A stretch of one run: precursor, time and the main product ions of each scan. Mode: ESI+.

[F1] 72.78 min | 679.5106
(326.282 524) / (336.230 809) / (435.335 1870) / (436.319 501) / (452.362 994) / (562.399 662) /
(643.494 670) / (661.505 10000) / (662.508 2262) / (679.514 10000)

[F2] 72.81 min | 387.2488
(337.212 2903) / (355.223 3059) / (369.238 10000)

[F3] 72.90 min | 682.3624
(435.334 363) / (436.337 906) / (437.340 996) / (637.306 3376) / (645.498 351) / (663.508 10000) /
(664.510 1731)

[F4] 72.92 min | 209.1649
(83.085 429) / (96.081 534) / (100.112 8730) / (110.060 887) / (127.087 6006) / (139.087 10000) /
(192.138 505) / (209.165 3367)

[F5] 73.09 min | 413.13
(353.353 2744) / (368.077 10000) / (395.066 3137) / (395.124 2559) / (395.363 648) / (396.070 551)

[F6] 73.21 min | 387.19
(331.130 6743) / (337.212 2603) / (355.223 2922) / (369.238 10000)

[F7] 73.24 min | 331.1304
(175.016 10000) / (202.050 550) / (227.047 1182) / (231.078 2737) / (232.040 814) / (243.004 491) /
(248.034 550) / (275.068 9595) / (303.076 1366) / (322.249 563)

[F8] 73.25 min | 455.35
(209.165 1921) / (210.168 1835) / (226.191 562) / (227.195 645) / (336.228 594) / (337.232 1764) /
(418.326 584) / (436.336 10000) / (437.339 2144) / (455.350 4788)

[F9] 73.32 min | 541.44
(201.102 10000) / (453.344 1360) / (496.123 546) / (523.113 4275) / (524.117 586)

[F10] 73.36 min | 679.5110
(209.166 438) / (336.230 887) / (435.336 1866) / (436.319 482) / (452.362 914) / (562.399 617) /
(643.494 696) / (661.505 10000) / (662.509 1015) / (679.515 7710)

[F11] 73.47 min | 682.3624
(337.232 322) / (436.337 936) / (437.340 846) / (637.306 5840) / (663.508 10000) / (664.510 1820)

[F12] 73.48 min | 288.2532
(88.076 1276) / (106.086 8120) / (227.201 10000) / (270.243 1255)

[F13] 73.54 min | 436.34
(209.165 2673) / (210.149 1796) / (210.168 876) / (226.192 4856) / (227.195 1709) / (336.228 10000) /
(337.232 5918) / (417.323 3672) / (418.326 2881) / (436.337 1971)

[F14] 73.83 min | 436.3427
(209.165 2126) / (210.168 1914) / (211.152 1692) / (226.191 3223) / (227.195 4561) / (336.228 2487) /
(337.232 10000) / (338.235 8862) / (418.326 2908) / (419.329 4788)

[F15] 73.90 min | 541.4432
(201.102 10000) / (210.795 338) / (248.866 357) / (258.248 377) / (430.131 334) / (453.344 2532) /
(490.863 358) / (496.120 646) / (523.113 4246) / (524.119 437)

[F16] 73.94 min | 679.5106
(326.282 487) / (336.230 845) / (435.335 1781) / (436.319 515) / (452.362 1019) / (562.399 650) /
(643.494 688) / (661.504 10000) / (662.508 1853) / (679.514 9272)

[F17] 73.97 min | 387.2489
(337.212 2747) / (355.223 3025) / (369.238 10000)

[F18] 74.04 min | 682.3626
(435.333 364) / (436.337 923) / (437.340 1012) / (581.243 448) / (637.306 9292) / (663.508 10000) /
(664.511 1807)

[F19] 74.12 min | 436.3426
(209.165 2418) / (210.149 1748) / (210.168 673) / (226.191 5200) / (227.195 1526) / (336.228 10000) /
(337.232 4961) / (417.323 3464) / (418.326 2549) / (436.337 1715)

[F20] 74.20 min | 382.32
(103.075 10000) / (175.133 4038) / (286.713 363) / (312.077 382) / (329.991 376) / (337.208 714) /
(337.226 762) / (337.258 938) / (350.066 1729) / (364.081 1617)

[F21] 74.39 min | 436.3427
(209.165 1671) / (210.168 1992) / (226.191 3125) / (227.195 3867) / (336.228 2898) / (337.232 10000) /
(338.234 7729) / (418.326 3113) / (419.329 4258) / (436.336 1758)

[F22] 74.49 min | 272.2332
(80.027 635) / (128.951 586) / (160.120 612) / (161.004 571) / (180.804 619) / (195.184 604) /
(229.096 2209) / (244.203 973) / (254.185 802) / (255.171 10000)

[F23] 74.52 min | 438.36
(210.168 1506) / (226.191 2468) / (227.195 3823) / (228.198 1813) / (337.232 5981) / (338.234 10000) /
(339.237 1243) / (393.309 2279) / (412.082 2759) / (419.329 6030)

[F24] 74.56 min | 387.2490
(337.212 2678) / (355.223 2991) / (369.238 10000)

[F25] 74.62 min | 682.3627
(436.336 732) / (437.339 726) / (581.243 524) / (637.305 10000) / (663.507 7192) / (664.510 1403)

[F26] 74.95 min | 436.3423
(209.165 2064) / (210.168 1958) / (226.191 3486) / (227.195 3940) / (336.228 2754) / (337.232 10000) /
(338.234 7358) / (418.326 3777) / (419.329 4050) / (436.336 1815)

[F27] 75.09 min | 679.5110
(336.230 545) / (435.336 1466) / (436.320 441) / (452.363 748) / (453.346 357) / (562.400 536) /
(643.495 515) / (661.506 6953) / (662.509 2170) / (679.515 10000)

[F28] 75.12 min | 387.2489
(337.212 2810) / (355.223 3035) / (369.238 10000)

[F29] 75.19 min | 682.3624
(435.333 336) / (436.337 912) / (437.340 1033) / (581.243 517) / (637.306 9814) / (645.497 334) /
(663.508 10000) / (664.511 1809)

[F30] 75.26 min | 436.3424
(209.165 2467) / (210.149 1765) / (226.191 5063) / (227.195 1154) / (335.244 581) / (336.228 10000) /
(337.231 4453) / (417.322 3652) / (418.326 2198) / (436.336 2651)

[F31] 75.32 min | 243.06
(154.004 365) / (169.027 3960) / (187.038 10000) / (197.033 3420) / (197.058 7197) / (215.069 1245) /
(225.065 9712) / (225.159 331) / (226.144 605)

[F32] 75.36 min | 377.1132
(321.051 1207) / (331.071 1735) / (349.082 10000) / (377.113 3447)

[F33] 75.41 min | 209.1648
(82.065 310) / (83.086 482) / (96.081 492) / (100.112 8613) / (110.060 1046) / (127.087 5933) /
(139.087 10000) / (192.138 570) / (209.165 3696)

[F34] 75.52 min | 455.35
(209.165 1771) / (210.168 1693) / (226.191 591) / (227.195 560) / (336.228 645) / (337.232 1700) /
(418.326 625) / (436.336 10000) / (437.339 1086) / (455.350 5947)

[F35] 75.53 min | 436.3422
(209.165 1692) / (210.168 2037) / (226.191 3386) / (227.195 4290) / (336.228 2393) / (337.232 10000) /
(338.234 7446) / (418.326 3140) / (419.329 4253) / (436.336 2034)

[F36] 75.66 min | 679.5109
(326.282 471) / (336.230 864) / (435.336 1808) / (436.319 522) / (452.362 953) / (562.399 630) /
(643.494 674) / (661.505 10000) / (662.509 1191) / (679.515 7900)

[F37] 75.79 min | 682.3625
(436.337 875) / (437.340 1013) / (637.306 6870) / (663.508 10000) / (664.510 1853)

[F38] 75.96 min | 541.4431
(201.102 10000) / (328.870 330) / (453.342 1792) / (454.345 934) / (455.349 2947) / (496.121 522) /
(496.392 1063) / (523.113 4595) / (524.117 508) / (535.268 332)

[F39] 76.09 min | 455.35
(209.165 1656) / (210.149 385) / (210.168 1589) / (226.191 558) / (227.195 512) / (336.228 620) /
(337.232 1627) / (418.326 634) / (436.336 10000) / (455.349 6890)

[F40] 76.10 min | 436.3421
(209.165 1555) / (210.168 2288) / (226.191 3789) / (227.195 4104) / (336.228 2876) / (337.232 10000) /
(338.235 7144) / (418.326 3313) / (419.329 4204) / (436.336 1676)

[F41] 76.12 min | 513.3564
(233.130 617) / (234.115 617) / (263.198 594) / (279.003 640) / (403.282 706) / (435.737 650) /
(467.375 1429) / (468.300 10000) / (495.084 2179) / (497.114 873)

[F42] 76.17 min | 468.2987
(210.149 1612) / (337.213 2516) / (338.216 1281) / (355.242 2439) / (423.275 3505) / (423.331 6706) /
(440.124 6039) / (449.348 2908) / (450.316 10000) / (450.353 1978)

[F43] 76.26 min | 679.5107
(326.282 444) / (336.230 830) / (435.336 1892) / (436.320 479) / (452.362 876) / (562.399 596) /
(643.494 645) / (661.505 10000) / (662.509 500) / (679.515 6826)

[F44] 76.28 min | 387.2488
(337.212 2389) / (355.223 2898) / (369.238 10000)

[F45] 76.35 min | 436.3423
(209.165 2527) / (210.149 1670) / (210.168 580) / (226.191 5078) / (227.195 1360) / (336.228 10000) /
(337.232 4963) / (417.323 3608) / (418.326 2380) / (436.337 1942)

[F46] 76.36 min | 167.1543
(54.001 115) / (87.007 137) / (95.095 132) / (117.000 124) / (122.097 1992) / (124.112 143) /
(126.128 707) / (139.123 1029) / (150.128 403) / (167.154 10000)

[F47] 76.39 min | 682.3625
(436.337 448) / (437.340 510) / (581.244 674) / (637.306 10000) / (663.508 3667) / (664.511 948)

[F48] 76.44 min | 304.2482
(175.002 878) / (204.044 4103) / (220.039 6559) / (221.043 852) / (232.039 10000) / (233.043 2371) /
(248.034 3451) / (276.029 8411) / (276.049 2418) / (277.032 1271)

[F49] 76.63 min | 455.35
(209.165 1820) / (210.168 1691) / (226.191 549) / (227.195 531) / (336.228 593) / (337.232 1697) /
(418.326 592) / (436.336 10000) / (437.339 1112) / (455.349 5977)

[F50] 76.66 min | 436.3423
(209.165 1637) / (210.168 1876) / (226.191 3413) / (227.195 4434) / (336.228 3074) / (337.231 10000) /
(338.234 5488) / (418.326 3833) / (419.329 2900) / (436.336 1632)

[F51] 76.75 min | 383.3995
(210.150 350) / (242.175 1853) / (243.064 10000) / (315.228 1106) / (337.190 750) / (356.057 542) /
(365.013 647) / (365.320 680) / (365.999 6230)

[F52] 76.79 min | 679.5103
(326.282 436) / (336.230 838) / (435.335 1931) / (436.319 485) / (452.362 903) / (562.399 618) /
(643.494 634) / (661.505 10000) / (662.509 609) / (679.515 6973)

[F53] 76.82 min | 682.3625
(436.337 632) / (437.339 724) / (438.344 470) / (582.249 362) / (637.305 379) / (638.309 8091) /
(662.505 652) / (664.510 10000) / (665.514 1107)

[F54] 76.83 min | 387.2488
(337.212 2351) / (355.223 2910) / (369.238 10000)

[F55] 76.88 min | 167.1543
(98.096 75) / (122.096 1779) / (124.112 205) / (126.128 505) / (138.111 84) / (139.123 1021) /
(150.128 353) / (152.131 58) / (167.154 10000)

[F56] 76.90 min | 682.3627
(581.244 1240) / (637.306 10000) / (638.310 3000) / (663.508 775) / (664.511 362)

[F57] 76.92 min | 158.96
(90.977 10000) / (114.040 4631) / (115.123 3774) / (131.085 326) / (132.051 1133) / (141.110 498)

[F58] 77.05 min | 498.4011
(336.223 1605) / (390.060 5767) / (427.285 1978) / (430.303 1059) / (431.172 1946) / (438.432 1044) /
(453.071 2837) / (453.345 10000) / (454.047 832) / (480.119 3442)

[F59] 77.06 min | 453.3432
(209.166 1924) / (210.150 569) / (226.193 1021) / (336.230 1888) / (417.326 424) / (435.336 10000) /
(436.339 2822) / (453.346 7314)

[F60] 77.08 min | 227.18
(90.977 1537) / (100.112 812) / (158.964 5571) / (209.165 10000)

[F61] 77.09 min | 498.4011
(226.952 2036) / (335.220 1051) / (362.926 9043) / (390.057 468) / (391.062 489) / (417.143 727) /
(430.847 429) / (430.914 10000) / (431.169 2344) / (431.206 3521)

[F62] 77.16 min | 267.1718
(98.984 6748) / (128.953 2285) / (130.958 1207) / (155.047 5146) / (179.060 1621) / (198.995 3394) /
(211.109 9766) / (244.060 2712) / (248.903 1459) / (253.065 10000)

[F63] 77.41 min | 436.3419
(209.165 2422) / (210.149 1638) / (210.168 582) / (226.191 4873) / (227.195 1377) / (336.228 10000) /
(337.231 4160) / (417.322 3330) / (418.326 1973) / (436.336 1594)

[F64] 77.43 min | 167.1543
(57.985 53) / (96.080 69) / (122.096 1088) / (124.112 153) / (126.128 642) / (138.115 95) /
(139.123 1173) / (150.128 152) / (152.131 62) / (167.154 10000)

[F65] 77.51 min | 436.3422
(226.192 3096) / (227.195 3162) / (301.211 2180) / (336.228 3152) / (337.232 10000) / (338.235 3167) /
(369.199 5952) / (369.236 3330) / (418.326 4241) / (419.329 1600)

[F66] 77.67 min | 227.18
(90.977 2754) / (158.965 10000) / (209.166 4363)

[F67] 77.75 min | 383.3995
(242.175 1131) / (243.064 2617) / (246.945 1113) / (314.931 678) / (315.191 1860) / (315.227 6455) /
(315.887 2097) / (365.015 556) / (365.248 591) / (365.999 10000)

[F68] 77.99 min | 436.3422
(209.165 2264) / (210.149 1740) / (210.168 590) / (226.191 5229) / (227.195 1251) / (336.228 10000) /
(337.232 4202) / (417.323 3398) / (418.326 1903) / (436.336 1497)

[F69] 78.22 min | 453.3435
(209.166 1943) / (210.150 607) / (226.193 934) / (336.230 1782) / (417.326 428) / (435.336 10000) /
(436.340 2183) / (453.347 4885)

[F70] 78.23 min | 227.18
(90.977 2839) / (158.965 10000) / (209.166 3735)

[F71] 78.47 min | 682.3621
(437.340 580) / (438.342 391) / (547.068 669) / (582.241 369) / (615.055 945) / (637.305 500) /
(638.309 10000) / (662.505 354) / (664.510 5747) / (665.513 663)

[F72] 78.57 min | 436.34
(209.165 2195) / (210.149 1536) / (210.168 550) / (226.191 4849) / (227.195 1274) / (336.228 10000) /
(337.231 4536) / (417.322 3064) / (418.326 2063) / (436.336 1153)

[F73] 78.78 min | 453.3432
(209.165 1427) / (210.149 495) / (226.192 791) / (336.229 1589) / (417.324 380) / (435.334 10000) /
(436.338 840) / (453.344 5117)

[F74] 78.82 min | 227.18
(90.977 2524) / (158.964 10000) / (209.165 4136)

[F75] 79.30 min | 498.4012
(362.880 756) / (362.927 707) / (390.059 3735) / (430.867 10000) / (430.916 1307) / (442.221 731) /
(453.069 1589) / (453.345 3352) / (454.028 900) / (480.116 1323)

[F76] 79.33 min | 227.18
(90.977 1678) / (100.112 683) / (158.964 6743) / (209.165 10000)

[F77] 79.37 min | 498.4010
(226.951 1562) / (362.925 6519) / (390.058 1624) / (391.062 1053) / (430.866 10000) / (430.913 8950) /
(431.872 611) / (454.075 767) / (454.345 611) / (455.032 735)

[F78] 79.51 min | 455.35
(209.165 2010) / (210.168 2166) / (226.191 679) / (227.195 569) / (336.228 705) / (337.232 1648) /
(338.234 691) / (436.336 7681) / (437.339 10000) / (455.350 1659)

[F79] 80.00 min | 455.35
(209.165 2620) / (210.168 2493) / (226.191 761) / (227.195 757) / (336.228 782) / (337.232 2338) /
(418.326 667) / (436.337 10000) / (437.339 8174) / (455.350 2568)

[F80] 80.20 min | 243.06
(154.004 394) / (169.027 3892) / (187.038 10000) / (197.033 3262) / (197.058 6631) / (215.069 1181) /
(224.940 447) / (225.064 9297) / (225.977 424)

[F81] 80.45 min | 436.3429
(209.165 2576) / (210.149 1965) / (210.168 1119) / (226.191 5928) / (227.195 2783) / (336.228 10000) /
(337.232 9946) / (417.322 2793) / (418.326 4387) / (436.337 763)

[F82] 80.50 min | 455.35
(209.165 1875) / (210.168 1985) / (227.195 622) / (336.228 563) / (337.232 1558) / (338.234 614) /
(435.333 524) / (436.336 7402) / (437.339 10000) / (455.350 1356)

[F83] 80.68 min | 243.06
(154.004 395) / (169.027 4033) / (187.038 10000) / (196.954 607) / (197.033 3176) / (197.058 7197) /
(215.069 1030) / (224.993 484) / (225.064 9209) / (225.977 778)

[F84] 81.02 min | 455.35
(209.165 1179) / (210.168 1288) / (227.195 387) / (336.228 413) / (337.232 1198) / (338.234 494) /
(435.333 539) / (436.336 4390) / (437.339 10000) / (455.350 600)

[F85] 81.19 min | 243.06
(154.004 382) / (169.027 4382) / (187.038 10000) / (196.954 623) / (197.033 3389) / (197.058 7148) /
(215.069 1254) / (224.993 562) / (225.064 9341) / (225.977 1012)

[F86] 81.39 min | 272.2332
(66.095 347) / (187.038 674) / (206.158 358) / (215.069 2588) / (229.096 10000) / (235.170 341) /
(255.171 1874) / (255.717 350) / (257.080 3396)

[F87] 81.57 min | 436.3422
(209.165 1992) / (210.149 1827) / (210.168 1244) / (211.152 814) / (226.191 4180) / (227.195 2900) /
(336.228 7544) / (337.232 10000) / (417.322 1686) / (418.326 3809)

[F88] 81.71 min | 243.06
(169.027 3928) / (187.038 10000) / (196.954 2021) / (197.033 3396) / (197.058 7192) / (197.961 525) /
(215.069 975) / (225.065 9316) / (225.977 892) / (227.935 600)

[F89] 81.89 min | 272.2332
(68.966 656) / (79.044 665) / (215.069 1669) / (226.927 860) / (229.096 10000) / (236.025 874) /
(241.095 638) / (254.931 680) / (255.171 3877) / (257.080 1786)

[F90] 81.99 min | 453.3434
(209.165 3496) / (210.149 729) / (210.168 440) / (226.191 1029) / (336.228 2297) / (337.232 476) /
(417.322 518) / (435.333 10000) / (436.336 4775) / (453.344 744)

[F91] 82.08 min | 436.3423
(209.165 2144) / (210.149 1736) / (210.168 1037) / (211.152 714) / (226.191 4636) / (227.195 2698) /
(336.228 6890) / (337.232 10000) / (417.322 1556) / (418.326 4519)

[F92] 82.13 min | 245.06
(147.043 1989) / (171.022 4072) / (189.033 10000) / (199.028 3105) / (199.054 7393) / (199.962 4199) /
(209.165 936) / (217.064 1089) / (227.060 9268) / (227.973 1101)

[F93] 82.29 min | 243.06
(169.027 4045) / (181.930 751) / (187.038 10000) / (196.954 2507) / (197.033 3372) / (197.058 7158) /
(215.069 1298) / (224.993 788) / (225.065 9258) / (225.977 1420)

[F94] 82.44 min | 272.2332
(74.036 366) / (103.847 381) / (166.831 410) / (200.855 366) / (215.069 1243) / (226.928 651) /
(229.096 10000) / (254.930 503) / (255.170 2424) / (257.080 2407)

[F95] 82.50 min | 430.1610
(134.072 606) / (208.953 1738) / (318.923 3694) / (320.919 6567) / (342.017 1580) / (368.075 901) /
(368.808 575) / (384.767 1045) / (385.103 10000) / (413.076 1556)

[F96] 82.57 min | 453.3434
(209.165 3381) / (210.149 659) / (210.168 354) / (226.191 1040) / (336.228 2283) / (337.232 369) /
(417.323 515) / (435.333 10000) / (436.337 3689) / (453.344 633)

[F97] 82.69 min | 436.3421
(209.165 2329) / (210.149 1724) / (210.168 1277) / (211.152 798) / (226.191 5156) / (227.195 2847) /
(336.228 7573) / (337.232 10000) / (417.323 2036) / (418.326 4436)

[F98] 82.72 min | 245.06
(147.043 1908) / (171.022 3625) / (189.033 10000) / (199.029 3105) / (199.054 7974) / (199.962 3374) /
(209.165 1224) / (217.064 1036) / (227.060 10000) / (227.175 839)

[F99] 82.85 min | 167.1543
(58.927 155) / (119.072 183) / (122.096 1256) / (124.112 363) / (124.927 182) / (126.128 842) /
(136.006 239) / (139.123 1404) / (150.128 263) / (167.154 10000)

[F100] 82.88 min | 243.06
(169.027 4321) / (181.930 1659) / (187.038 9937) / (196.953 4797) / (197.033 3362) / (197.058 7441) /
(215.069 1155) / (225.064 10000) / (225.977 1061) / (227.935 1190)

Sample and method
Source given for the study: environmental samples
MS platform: LTQ Orbitrap Velos Pro
Treatment: DBNPA biocide
Material: stream water
Microcosm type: abiotic
Time: day 7
Health: hydraulic fracturing unimpacted
Setting: East Elk stream
Dataset: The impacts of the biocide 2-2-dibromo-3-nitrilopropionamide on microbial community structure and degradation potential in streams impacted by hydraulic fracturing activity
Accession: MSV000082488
